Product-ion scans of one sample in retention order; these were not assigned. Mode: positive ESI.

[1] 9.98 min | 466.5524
{"mass_to_charge": [155.188, 240.156, 242.286, 252.904, 267.145, 270.316, 279.097, 280.815, 327.934, 382.263, 425.770, 439.838, 463.773, 464.290], "intensity": [65, 61, 76, 49, 60, 90, 48, 55, 52, 53, 54, 54, 53, 100]}

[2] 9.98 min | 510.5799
{"mass_to_charge": [130.121, 254.284, 256.263, 262.888, 284.294, 308.892, 310.895, 352.389, 415.809, 453.783, 492.352, 507.360, 507.970, 508.546], "intensity": [6, 6, 6, 6, 14, 7, 6, 6, 6, 8, 7, 9, 7, 100]}

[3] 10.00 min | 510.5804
{"mass_to_charge": [254.284, 256.259, 266.180, 268.298, 282.314, 286.306, 288.920, 305.149, 372.174, 415.282, 465.513, 480.912, 493.550, 508.544], "intensity": [11, 7, 5, 5, 7, 7, 7, 5, 5, 5, 5, 5, 8, 100]}

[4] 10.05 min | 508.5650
{"mass_to_charge": [126.136, 209.062, 256.265, 282.323, 283.322, 285.295, 439.152, 468.968, 474.327, 492.553, 493.556, 506.357, 506.523, 506.568], "intensity": [39, 36, 100, 40, 41, 37, 38, 36, 47, 36, 36, 46, 38, 49]}

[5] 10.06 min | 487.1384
{"mass_to_charge": [116.052, 172.116, 173.113, 174.113, 218.105, 226.949, 349.837, 351.686, 354.903, 439.135, 440.137, 441.130, 442.142, 444.211], "intensity": [15, 100, 10, 10, 9, 7, 6, 7, 5, 9, 7, 12, 7, 5]}

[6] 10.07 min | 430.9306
{"mass_to_charge": [90.977, 158.964, 182.888, 226.952, 252.876, 312.300, 316.854, 320.862, 369.756, 428.234, 428.294, 428.344, 429.239, 429.319], "intensity": [9, 13, 7, 100, 7, 8, 7, 8, 7, 10, 14, 9, 11, 16]}

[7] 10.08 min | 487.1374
{"mass_to_charge": [116.051, 117.069, 118.049, 172.115, 173.119, 174.112, 175.145, 236.126, 331.784, 373.166, 373.212, 439.132, 441.133, 485.357], "intensity": [17, 6, 6, 100, 7, 6, 7, 5, 6, 6, 6, 9, 7, 7]}

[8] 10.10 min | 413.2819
{"mass_to_charge": [228.266, 242.295, 258.294, 289.164, 301.135, 343.183, 371.161, 380.257, 381.252, 410.473, 411.302, 411.351, 411.482], "intensity": [22, 21, 21, 27, 38, 27, 19, 34, 26, 100, 22, 39, 79]}

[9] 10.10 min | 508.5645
{"mass_to_charge": [147.968, 155.062, 184.106, 226.958, 254.284, 256.267, 284.296, 420.481, 461.682, 467.103, 487.542, 492.546, 493.565, 506.379], "intensity": [24, 33, 30, 26, 28, 100, 61, 26, 27, 27, 30, 40, 35, 26]}

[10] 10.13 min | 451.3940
{"mass_to_charge": [188.983, 228.224, 257.252, 276.202, 284.136, 313.029, 314.838, 336.324, 345.137, 385.312, 387.248, 413.268, 444.966, 448.757], "intensity": [17, 18, 16, 18, 18, 18, 15, 18, 17, 16, 17, 100, 16, 15]}

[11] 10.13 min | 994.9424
{"mass_to_charge": [158.965, 226.952, 228.954, 430.910, 442.874, 493.347, 522.598, 523.598, 524.599, 714.317, 793.122, 830.499, 945.841, 992.654], "intensity": [9, 38, 7, 7, 7, 7, 100, 54, 26, 8, 8, 8, 7, 8]}

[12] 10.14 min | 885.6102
{"mass_to_charge": [110.874, 226.949, 340.163, 406.816, 410.471, 411.479, 413.258, 494.561, 495.299, 495.595, 496.306, 529.376, 750.896, 816.524], "intensity": [10, 12, 10, 8, 27, 8, 18, 20, 100, 12, 30, 8, 9, 10]}

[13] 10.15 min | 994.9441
{"mass_to_charge": [323.091, 362.931, 430.921, 445.336, 447.901, 473.339, 482.526, 495.298, 522.598, 523.602, 524.600, 527.825, 575.445, 818.772], "intensity": [8, 8, 9, 7, 7, 7, 9, 10, 100, 23, 11, 7, 8, 7]}

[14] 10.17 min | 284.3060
{"mass_to_charge": [80.096, 132.094, 153.002, 168.033, 184.955, 212.199, 215.885, 221.024, 221.998, 244.888, 266.278, 267.272, 268.330, 282.231], "intensity": [62, 56, 64, 55, 57, 58, 63, 65, 70, 55, 100, 60, 63, 53]}

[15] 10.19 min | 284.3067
{"mass_to_charge": [86.110, 109.098, 205.932, 206.910, 226.792, 228.988, 260.252, 266.285], "intensity": [41, 40, 40, 40, 47, 45, 41, 100]}

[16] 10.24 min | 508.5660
{"mass_to_charge": [121.115, 184.884, 252.986, 254.290, 256.267, 258.274, 282.244, 284.296, 310.347, 326.342, 330.903, 469.794, 492.547, 505.827], "intensity": [57, 55, 51, 51, 99, 49, 51, 100, 49, 48, 50, 48, 63, 56]}

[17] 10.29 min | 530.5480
{"mass_to_charge": [158.964, 193.828, 198.873, 226.950, 262.926, 306.329, 327.930, 386.226, 404.907, 483.362, 483.866, 497.838, 528.281, 528.554], "intensity": [58, 62, 63, 100, 66, 63, 60, 79, 66, 68, 71, 60, 86, 66]}

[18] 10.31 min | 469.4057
{"mass_to_charge": [190.902, 328.879, 356.821, 362.130, 392.359, 397.390, 399.217, 400.821, 424.452, 466.533, 466.820, 467.294, 467.541, 467.797], "intensity": [6, 6, 7, 7, 7, 6, 7, 7, 8, 100, 17, 17, 45, 10]}

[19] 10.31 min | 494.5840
{"mass_to_charge": [156.921, 226.952, 242.285, 270.314, 357.148, 360.839, 362.914, 427.282, 429.172, 441.806, 451.357, 464.238, 485.338, 492.543], "intensity": [36, 100, 33, 38, 48, 34, 33, 33, 33, 37, 43, 35, 35, 70]}

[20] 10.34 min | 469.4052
{"mass_to_charge": [252.881, 309.202, 369.326, 382.316, 392.863, 407.731, 433.333, 465.915, 466.061, 466.312, 466.535, 466.795, 467.299, 467.536], "intensity": [13, 12, 12, 12, 15, 12, 13, 14, 14, 13, 98, 12, 14, 100]}

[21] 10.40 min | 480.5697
{"mass_to_charge": [230.245, 242.282, 243.954, 270.319, 284.334, 341.117, 343.278, 369.793, 370.915, 425.876, 438.974, 444.365, 455.242, 478.966], "intensity": [68, 100, 60, 88, 61, 57, 52, 54, 68, 54, 52, 62, 68, 65]}

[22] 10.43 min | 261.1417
{"mass_to_charge": [149.062, 206.083, 247.004, 258.963, 259.116, 259.280], "intensity": [39, 50, 40, 46, 100, 41]}

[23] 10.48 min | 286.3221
{"mass_to_charge": [97.099, 102.886, 196.210, 202.009, 231.843, 233.874, 240.970, 245.895, 260.707, 266.275, 267.278, 268.307, 269.306, 284.293], "intensity": [13, 9, 7, 7, 9, 7, 6, 7, 7, 7, 6, 15, 6, 100]}

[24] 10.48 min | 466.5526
{"mass_to_charge": [216.921, 226.952, 304.145, 335.969, 352.809, 362.785, 390.705, 417.189, 426.147, 427.280, 439.232, 463.317, 464.259, 464.295], "intensity": [51, 100, 37, 45, 88, 48, 46, 41, 37, 39, 56, 48, 43, 57]}

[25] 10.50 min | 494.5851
{"mass_to_charge": [158.959, 216.186, 226.951, 243.291, 245.845, 270.316, 271.252, 288.924, 350.368, 380.882, 453.801, 465.524, 492.046, 492.549], "intensity": [47, 41, 100, 42, 46, 71, 46, 63, 41, 48, 43, 47, 53, 71]}

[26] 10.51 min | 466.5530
{"mass_to_charge": [184.903, 214.250, 226.950, 242.285, 264.934, 265.963, 270.230, 284.807, 399.188, 427.277, 444.277, 463.294, 463.324, 463.415], "intensity": [87, 100, 80, 93, 93, 96, 93, 83, 87, 80, 89, 91, 80, 63]}

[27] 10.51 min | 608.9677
{"mass_to_charge": [226.951, 251.181, 306.889, 308.051, 309.090, 362.929, 393.744, 417.294, 505.326, 508.544, 510.547, 510.578, 544.923, 606.364], "intensity": [100, 55, 55, 59, 58, 61, 62, 57, 62, 61, 69, 55, 55, 62]}

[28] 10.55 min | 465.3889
{"mass_to_charge": [226.949, 237.142, 252.873, 271.328, 305.118, 351.107, 363.145, 386.007, 441.752, 462.362, 462.469, 463.263, 463.305, 463.788], "intensity": [90, 76, 65, 86, 76, 67, 79, 83, 73, 71, 87, 76, 100, 81]}

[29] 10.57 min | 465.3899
{"mass_to_charge": [135.823, 217.056, 226.858, 226.954, 324.860, 332.712, 350.917, 427.311, 446.024, 447.404, 457.079, 463.188, 463.283, 463.788], "intensity": [47, 54, 55, 44, 39, 44, 44, 51, 49, 40, 48, 46, 100, 54]}

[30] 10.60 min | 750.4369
{"mass_to_charge": [226.954, 305.201, 317.250, 631.413, 653.319, 693.350, 695.340, 696.345, 709.381, 709.509, 710.382, 711.379, 712.381, 713.378], "intensity": [8, 4, 4, 5, 4, 8, 4, 4, 100, 4, 36, 44, 23, 9]}

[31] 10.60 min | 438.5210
{"mass_to_charge": [184.888, 204.987, 214.256, 254.873, 283.170, 301.173, 311.154, 315.161, 336.834, 358.118, 361.293, 369.059, 371.156, 403.478], "intensity": [68, 78, 56, 65, 60, 100, 63, 67, 59, 62, 68, 79, 62, 56]}

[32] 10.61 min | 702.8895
{"mass_to_charge": [158.964, 226.951, 228.961, 283.281, 362.926, 365.276, 430.912, 431.917, 442.806, 498.894, 566.894, 604.038, 634.873, 701.385], "intensity": [45, 54, 12, 14, 47, 10, 100, 13, 12, 23, 17, 14, 12, 21]}

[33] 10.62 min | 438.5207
{"mass_to_charge": [165.007, 189.018, 214.256, 252.878, 306.896, 321.878, 325.283, 369.138, 370.976, 371.163, 399.343, 410.024, 420.422, 429.266], "intensity": [67, 68, 67, 79, 76, 89, 76, 76, 70, 100, 79, 75, 87, 68]}

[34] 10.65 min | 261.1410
{"mass_to_charge": [128.965, 171.065, 188.991, 191.062, 219.093, 235.900, 258.280, 259.112, 259.281], "intensity": [83, 100, 87, 72, 72, 68, 64, 62, 62]}

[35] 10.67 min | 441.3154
{"mass_to_charge": [226.952, 262.165, 371.157, 372.157, 377.354, 399.322, 430.435, 434.736, 438.233, 438.287, 438.503, 439.239, 439.334, 439.505], "intensity": [5, 4, 6, 5, 4, 4, 3, 4, 5, 3, 100, 4, 4, 63]}

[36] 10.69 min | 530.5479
{"mass_to_charge": [158.963, 210.114, 226.953, 254.883, 310.200, 353.408, 365.018, 398.363, 430.935, 483.162, 497.808, 527.429, 528.433, 528.563], "intensity": [19, 10, 23, 9, 8, 8, 8, 11, 10, 8, 9, 100, 95, 14]}

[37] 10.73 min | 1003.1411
{"mass_to_charge": [226.954, 242.923, 294.935, 320.864, 494.567, 495.568, 496.574, 497.573, 509.541, 522.594, 524.821, 675.327, 702.863, 838.828], "intensity": [13, 9, 9, 10, 100, 56, 10, 7, 6, 7, 8, 6, 7, 9]}

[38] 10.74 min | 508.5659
{"mass_to_charge": [226.951, 254.282, 256.266, 257.265, 282.317, 284.295, 286.318, 298.311, 325.328, 356.264, 441.291, 476.287, 492.555, 506.559], "intensity": [80, 100, 97, 62, 67, 48, 39, 33, 30, 32, 61, 34, 46, 73]}

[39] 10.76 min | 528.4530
{"mass_to_charge": [158.961, 184.888, 226.953, 236.202, 255.165, 263.132, 303.672, 321.856, 385.107, 401.083, 474.763, 525.280, 525.606, 526.821], "intensity": [62, 54, 81, 32, 61, 32, 34, 37, 36, 38, 34, 65, 100, 34]}

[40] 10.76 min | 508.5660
{"mass_to_charge": [226.954, 256.260, 257.272, 258.284, 282.310, 284.293, 327.339, 424.693, 439.160, 441.311, 442.859, 492.543, 505.276, 506.570], "intensity": [30, 100, 36, 27, 71, 57, 29, 26, 29, 39, 28, 31, 26, 39]}

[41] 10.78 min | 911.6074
{"mass_to_charge": [226.947, 302.914, 347.100, 362.932, 494.564, 495.292, 495.568, 496.571, 566.884, 636.872, 657.341, 658.346, 702.880, 909.648], "intensity": [8, 7, 11, 11, 100, 9, 31, 12, 8, 8, 34, 14, 8, 9]}

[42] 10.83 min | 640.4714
{"mass_to_charge": [226.953, 262.907, 273.173, 283.260, 306.885, 362.927, 526.435, 570.832, 574.529, 603.447, 632.967, 637.971, 638.366, 638.437], "intensity": [100, 53, 47, 66, 48, 58, 56, 74, 55, 66, 73, 82, 48, 49]}

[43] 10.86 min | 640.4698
{"mass_to_charge": [189.086, 226.951, 283.272, 310.915, 320.875, 540.652, 576.393, 607.074, 629.437, 630.469, 637.791, 638.469, 638.763, 638.946], "intensity": [31, 100, 31, 29, 35, 29, 31, 37, 34, 45, 29, 38, 41, 47]}

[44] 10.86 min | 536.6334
{"mass_to_charge": [65.967, 200.862, 200.955, 242.297, 246.847, 265.967, 282.311, 400.959, 430.946, 453.786, 455.237, 492.546, 520.587, 534.392], "intensity": [79, 62, 61, 74, 64, 60, 92, 59, 67, 100, 60, 61, 76, 99]}

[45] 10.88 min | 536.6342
{"mass_to_charge": [265.962, 298.919, 353.830, 364.226, 432.919, 438.509, 471.793, 494.546, 495.310, 520.570, 521.566, 534.349, 534.380, 534.619], "intensity": [97, 71, 74, 67, 61, 59, 89, 62, 67, 93, 79, 63, 100, 62]}

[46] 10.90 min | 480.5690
{"mass_to_charge": [137.176, 151.151, 243.926, 277.105, 362.925, 371.161, 371.847, 441.294, 442.310, 462.931, 477.288, 477.386, 478.400, 478.787], "intensity": [30, 43, 29, 29, 41, 30, 31, 100, 30, 31, 41, 34, 31, 34]}

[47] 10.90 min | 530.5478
{"mass_to_charge": [107.966, 184.894, 226.951, 261.122, 276.231, 281.085, 322.325, 447.227, 455.319, 477.217, 527.432, 528.431, 528.494, 528.547], "intensity": [37, 38, 100, 33, 42, 33, 35, 40, 32, 35, 94, 69, 33, 44]}

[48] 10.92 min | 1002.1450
{"mass_to_charge": [192.084, 226.952, 320.864, 384.963, 417.331, 456.851, 494.566, 495.570, 524.827, 675.104, 702.865, 866.508, 868.862, 1000.631], "intensity": [5, 14, 9, 6, 5, 5, 100, 22, 9, 5, 6, 6, 7, 7]}

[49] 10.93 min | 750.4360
{"mass_to_charge": [693.348, 709.380, 710.384, 711.379, 712.380, 713.382], "intensity": [5, 100, 49, 49, 23, 5]}

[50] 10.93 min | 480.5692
{"mass_to_charge": [141.958, 171.021, 220.019, 240.276, 243.284, 256.266, 256.300, 269.103, 270.283, 343.139, 413.270, 421.366, 441.298, 442.307], "intensity": [43, 25, 25, 26, 29, 25, 47, 25, 25, 25, 25, 30, 100, 30]}

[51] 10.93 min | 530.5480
{"mass_to_charge": [158.972, 226.951, 227.959, 241.196, 270.833, 275.161, 400.486, 417.747, 454.517, 460.788, 527.421, 527.546, 528.434, 528.555], "intensity": [24, 100, 27, 27, 27, 24, 27, 25, 27, 25, 53, 50, 46, 41]}

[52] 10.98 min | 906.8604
{"mass_to_charge": [158.967, 226.952, 362.929, 379.914, 430.909, 430.950, 494.561, 498.901, 566.883, 634.881, 702.863, 770.845, 838.818, 839.491], "intensity": [18, 100, 24, 16, 17, 11, 19, 18, 13, 20, 17, 21, 11, 27]}

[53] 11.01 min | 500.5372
{"mass_to_charge": [158.964, 162.910, 184.886, 214.253, 226.082, 226.952, 227.952, 252.880, 294.934, 314.989, 320.865, 362.923, 466.818, 497.572], "intensity": [17, 7, 13, 9, 7, 100, 7, 7, 13, 6, 9, 21, 7, 21]}

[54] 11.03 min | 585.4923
{"mass_to_charge": [158.961, 226.956, 244.919, 265.962, 317.207, 348.341, 379.869, 447.899, 487.422, 517.220, 582.404, 582.906, 583.423, 583.568], "intensity": [22, 25, 23, 23, 22, 24, 23, 27, 28, 24, 100, 31, 41, 22]}

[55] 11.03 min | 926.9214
{"mass_to_charge": [226.955, 249.120, 294.935, 317.906, 488.838, 494.567, 495.576, 496.576, 508.539, 687.769, 712.359, 837.429, 923.010, 924.017], "intensity": [15, 8, 10, 8, 9, 100, 28, 11, 9, 8, 8, 8, 17, 18]}

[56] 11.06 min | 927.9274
{"mass_to_charge": [158.975, 216.933, 226.954, 228.967, 252.886, 270.974, 362.926, 494.564, 495.569, 496.572, 510.560, 566.891, 641.120, 925.609], "intensity": [13, 9, 21, 9, 10, 11, 22, 100, 29, 9, 12, 10, 9, 16]}

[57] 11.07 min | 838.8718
{"mass_to_charge": [226.951, 242.927, 294.947, 359.265, 362.925, 430.917, 494.573, 537.908, 566.894, 583.248, 634.884, 702.870, 770.848, 771.496], "intensity": [100, 13, 26, 14, 40, 32, 15, 13, 30, 18, 17, 52, 19, 17]}

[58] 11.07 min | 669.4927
{"mass_to_charge": [129.989, 158.963, 226.954, 243.948, 339.132, 362.928, 400.944, 430.903, 498.902, 665.452, 666.433, 667.399, 667.538, 667.689], "intensity": [18, 25, 100, 14, 15, 47, 17, 28, 15, 14, 18, 26, 24, 15]}

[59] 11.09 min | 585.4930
{"mass_to_charge": [226.956, 286.948, 294.939, 308.894, 355.382, 362.924, 416.759, 460.818, 469.937, 521.329, 582.400, 582.820, 582.898, 583.415], "intensity": [58, 46, 42, 43, 46, 48, 45, 42, 46, 43, 100, 47, 87, 62]}

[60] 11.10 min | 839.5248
{"mass_to_charge": [226.952, 285.080, 329.026, 362.926, 430.913, 438.528, 494.555, 566.886, 566.943, 583.257, 584.253, 702.867, 770.858, 837.560], "intensity": [100, 13, 19, 19, 30, 13, 15, 41, 14, 46, 20, 25, 16, 16]}

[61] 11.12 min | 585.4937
{"mass_to_charge": [215.129, 217.065, 226.951, 311.923, 332.855, 378.928, 435.513, 445.122, 531.388, 537.531, 582.406, 582.909, 583.407, 583.579], "intensity": [33, 31, 52, 35, 32, 36, 30, 31, 35, 32, 98, 100, 64, 70]}

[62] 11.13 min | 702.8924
{"mass_to_charge": [107.966, 158.964, 226.952, 345.163, 362.924, 380.778, 430.917, 432.921, 498.914, 566.879, 669.958, 670.970, 700.565, 701.385], "intensity": [11, 49, 100, 15, 32, 12, 72, 16, 11, 28, 15, 16, 11, 18]}

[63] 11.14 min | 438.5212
{"mass_to_charge": [153.164, 186.221, 192.079, 214.250, 284.811, 316.762, 353.816, 371.159, 371.323, 372.167, 388.698, 407.720, 411.070, 436.211], "intensity": [36, 44, 46, 95, 37, 42, 43, 100, 37, 39, 40, 40, 37, 37]}

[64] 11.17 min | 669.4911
{"mass_to_charge": [158.964, 223.067, 226.951, 226.990, 272.197, 333.959, 358.334, 362.922, 430.913, 532.903, 665.423, 666.805, 667.402, 667.539], "intensity": [50, 17, 100, 19, 17, 19, 20, 41, 35, 17, 17, 20, 24, 17]}

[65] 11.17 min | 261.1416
{"mass_to_charge": [73.077, 90.882, 99.132, 172.821, 174.124, 221.157, 229.793, 234.752, 243.886, 259.116, 259.281], "intensity": [63, 84, 84, 61, 67, 95, 100, 93, 63, 79, 91]}

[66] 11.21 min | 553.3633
{"mass_to_charge": [226.954, 352.905, 441.218, 442.222, 492.545, 497.278, 498.283, 508.539, 509.546, 550.424, 550.626, 550.704, 551.349, 551.629], "intensity": [11, 7, 6, 7, 5, 100, 26, 25, 14, 6, 11, 7, 16, 7]}

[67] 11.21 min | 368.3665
{"mass_to_charge": [158.969, 165.010, 187.061, 201.045, 212.196, 232.094, 269.319, 282.313, 283.317, 308.332, 324.322, 326.339, 327.345, 366.138], "intensity": [15, 13, 12, 14, 13, 14, 15, 100, 21, 65, 14, 19, 15, 13]}

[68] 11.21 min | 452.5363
{"mass_to_charge": [105.069, 178.984, 184.890, 228.275, 230.242, 240.260, 241.193, 250.891, 254.286, 256.295, 281.211, 336.846, 437.487, 450.511], "intensity": [89, 87, 94, 85, 85, 70, 91, 89, 100, 79, 87, 70, 79, 79]}

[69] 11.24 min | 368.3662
{"mass_to_charge": [155.012, 252.877, 254.860, 282.316, 283.318, 288.250, 301.173, 308.329, 309.343, 324.320, 326.340, 327.341, 366.146, 366.185], "intensity": [7, 16, 7, 100, 13, 7, 13, 11, 10, 15, 48, 13, 14, 7]}

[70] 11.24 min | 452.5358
{"mass_to_charge": [188.990, 226.962, 242.288, 249.887, 255.292, 268.292, 315.155, 319.879, 321.072, 371.153, 386.254, 413.265, 449.325, 450.271], "intensity": [82, 63, 61, 64, 73, 64, 64, 66, 64, 64, 72, 100, 67, 63]}

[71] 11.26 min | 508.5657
{"mass_to_charge": [228.231, 254.283, 256.265, 258.294, 261.139, 282.316, 284.295, 351.854, 441.305, 469.328, 492.554, 505.524, 506.323, 506.564], "intensity": [34, 53, 86, 32, 33, 70, 60, 33, 38, 40, 39, 40, 39, 100]}

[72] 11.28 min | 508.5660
{"mass_to_charge": [96.092, 139.894, 236.029, 254.287, 256.261, 257.267, 258.280, 282.323, 284.290, 302.174, 371.167, 433.750, 505.324, 506.549], "intensity": [36, 34, 31, 58, 100, 35, 40, 37, 51, 32, 39, 35, 32, 41]}

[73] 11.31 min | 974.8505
{"mass_to_charge": [158.966, 226.952, 227.951, 274.956, 336.929, 362.931, 494.568, 566.891, 624.883, 702.859, 838.835, 839.497, 841.505, 842.489], "intensity": [11, 100, 14, 10, 15, 28, 11, 13, 10, 22, 21, 13, 12, 10]}

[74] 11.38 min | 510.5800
{"mass_to_charge": [60.047, 110.968, 226.952, 254.289, 256.262, 282.321, 309.979, 441.289, 466.492, 492.550, 507.305, 507.814, 508.322, 508.546], "intensity": [4, 4, 5, 6, 9, 6, 5, 5, 5, 7, 13, 8, 5, 100]}

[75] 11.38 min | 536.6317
{"mass_to_charge": [142.162, 158.963, 254.290, 256.273, 265.965, 282.317, 284.295, 285.338, 316.789, 411.062, 439.216, 492.545, 533.321, 533.374], "intensity": [44, 36, 43, 37, 67, 47, 100, 37, 38, 42, 43, 51, 42, 42]}

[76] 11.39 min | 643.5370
{"mass_to_charge": [122.058, 122.094, 207.098, 226.953, 233.111, 371.153, 372.162, 449.165, 507.167, 550.597, 609.869, 640.440, 640.945, 641.523], "intensity": [21, 26, 22, 45, 22, 61, 22, 27, 26, 29, 24, 100, 77, 53]}

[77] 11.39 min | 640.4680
{"mass_to_charge": [108.081, 142.942, 153.044, 177.107, 301.169, 385.225, 430.926, 439.141, 575.382, 578.829, 593.607, 637.376, 637.989, 638.216], "intensity": [78, 75, 72, 64, 78, 80, 69, 67, 66, 66, 80, 92, 70, 100]}

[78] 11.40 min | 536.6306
{"mass_to_charge": [145.110, 152.102, 158.964, 226.950, 282.314, 434.275, 453.792, 492.553, 493.547, 520.572, 533.846, 534.291, 534.409, 534.561], "intensity": [38, 34, 36, 100, 47, 35, 51, 90, 41, 43, 53, 48, 60, 47]}

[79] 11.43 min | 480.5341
{"mass_to_charge": [174.942, 224.961, 228.229, 242.283, 244.303, 256.264, 257.299, 284.290, 299.312, 331.374, 378.346, 382.406, 411.227, 460.237], "intensity": [48, 64, 64, 52, 56, 100, 48, 84, 52, 49, 56, 48, 60, 49]}

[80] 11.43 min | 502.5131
{"mass_to_charge": [158.963, 158.982, 182.906, 218.104, 226.952, 227.952, 232.134, 300.125, 362.921, 363.928, 364.941, 456.843, 458.944, 500.517], "intensity": [15, 15, 15, 13, 74, 26, 16, 14, 22, 15, 14, 14, 14, 100]}

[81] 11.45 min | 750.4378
{"mass_to_charge": [226.953, 294.937, 430.912, 496.568, 654.328, 693.340, 694.345, 695.348, 709.381, 710.383, 711.380, 712.385], "intensity": [7, 3, 3, 3, 4, 7, 4, 5, 100, 47, 54, 17]}

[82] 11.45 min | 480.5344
{"mass_to_charge": [102.098, 149.023, 174.939, 209.036, 228.229, 256.265, 256.297, 257.275, 264.866, 270.316, 298.335, 382.399, 441.304, 478.353], "intensity": [36, 30, 38, 30, 30, 100, 29, 32, 31, 43, 33, 32, 43, 34]}

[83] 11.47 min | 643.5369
{"mass_to_charge": [163.129, 284.261, 310.990, 376.391, 594.147, 639.882, 640.438, 640.594, 640.844, 640.945, 641.446, 641.512, 641.593, 641.937], "intensity": [25, 27, 25, 25, 25, 25, 86, 31, 24, 100, 33, 33, 26, 28]}

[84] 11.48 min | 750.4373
{"mass_to_charge": [158.962, 226.949, 494.562, 495.573, 496.563, 497.301, 693.348, 694.350, 709.379, 710.385, 711.383, 712.383, 713.372, 746.839], "intensity": [4, 4, 4, 5, 5, 5, 5, 3, 100, 50, 40, 18, 6, 4]}

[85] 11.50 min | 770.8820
{"mass_to_charge": [90.978, 158.964, 226.952, 362.927, 430.916, 431.928, 498.905, 499.901, 508.149, 566.893, 567.888, 634.405, 634.867, 702.379], "intensity": [11, 31, 100, 17, 31, 14, 19, 13, 10, 19, 12, 11, 21, 13]}

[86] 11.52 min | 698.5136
{"mass_to_charge": [226.950, 294.940, 311.301, 320.866, 362.927, 430.913, 498.900, 566.898, 634.406, 634.868, 694.972, 695.531, 696.009, 696.650], "intensity": [100, 16, 14, 14, 32, 68, 16, 33, 16, 14, 14, 14, 19, 13]}

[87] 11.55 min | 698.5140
{"mass_to_charge": [158.964, 164.130, 173.154, 226.952, 228.209, 362.926, 430.915, 491.903, 498.901, 566.892, 634.860, 695.602, 696.005, 696.645], "intensity": [23, 13, 16, 77, 18, 18, 100, 13, 24, 30, 32, 16, 23, 18]}

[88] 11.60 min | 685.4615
{"mass_to_charge": [185.133, 226.951, 289.230, 301.222, 320.876, 430.918, 474.417, 487.339, 494.562, 503.328, 618.069, 646.973, 683.432, 683.553], "intensity": [24, 35, 24, 32, 27, 25, 24, 31, 33, 24, 28, 24, 100, 27]}

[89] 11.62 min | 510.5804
{"mass_to_charge": [158.960, 226.951, 229.006, 256.265, 258.282, 268.298, 282.319, 286.309, 466.505, 492.552, 507.311, 508.335, 508.542, 508.578], "intensity": [26, 24, 23, 24, 28, 26, 48, 37, 27, 26, 29, 28, 100, 69]}

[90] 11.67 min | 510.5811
{"mass_to_charge": [226.100, 282.315, 366.906, 372.164, 372.255, 398.951, 436.489, 443.289, 482.532, 507.319, 507.795, 508.326, 508.547, 508.583], "intensity": [15, 14, 20, 20, 14, 14, 13, 17, 16, 39, 16, 16, 91, 100]}

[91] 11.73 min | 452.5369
{"mass_to_charge": [191.902, 216.924, 226.254, 226.954, 228.269, 242.275, 254.286, 318.873, 353.835, 385.184, 389.413, 392.226, 449.773, 450.269], "intensity": [64, 78, 65, 90, 61, 68, 74, 61, 76, 100, 64, 75, 62, 61]}

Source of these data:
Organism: Cyanobacteria
Instrument: maXis
Preparation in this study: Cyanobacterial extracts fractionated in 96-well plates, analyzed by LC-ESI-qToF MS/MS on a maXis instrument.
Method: LC-ESI-qToF MS/MS, maXis
Data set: Cyanobacteria
Accession: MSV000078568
